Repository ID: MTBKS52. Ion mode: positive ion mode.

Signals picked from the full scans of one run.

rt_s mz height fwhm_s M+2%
885 100.957 1.0e1 7 -
885 550.521 3.4e1 6 -
885 540.191 2.7e1 3 -
885 639.115 1.9e1 4 -
885 595.216 1.2e1 4 -
886 610.628 2.0e1 3 -
886 312.261 2.0e1 3 -
886 526.536 1.8e1 4 -
886 314.266 1.3e1 3 -
886 101.960 1.3e1 3 -
886 604.581 2.4e1 5 -
886 101.009 1.6e1 9 -
887 508.487 4.3e1 13 -
887 144.984 2.0e1 6 -
887 138.980 1.6e1 4 -
887 516.441 1.6e1 4 -
887 244.886 1.1e1 4 -
887 594.590 3.2e1 3 -
888 311.255 5.3e1 6 -
888 536.514 3.5e1 8 -
888 608.611 2.9e1 4 -
888 484.476 2.5e1 5 -
888 544.477 2.4e1 8 -
888 591.568 1.5e1 6 -
888 508.286 1.2e1 4 -
888 114.014 1.2e1 4 -
888 716.699 1.1e1 2 -
888 243.879 6.6e1 11 -
888 522.500 3.6e1 11 -
888 564.532 3.6e1 5 -
888 532.487 2.9e1 9 -
888 145.953 2.9e1 9 -
888 454.438 2.1e1 5 -
888 143.068 1.4e1 6 -
889 620.604 2.9e1 6 -
889 523.497 2.7e1 8 -
889 504.450 2.1e1 5 -
889 541.182 5.2e1 5 -
889 270.096 3.8e1 6 -
889 540.176 2.1e1 5 -
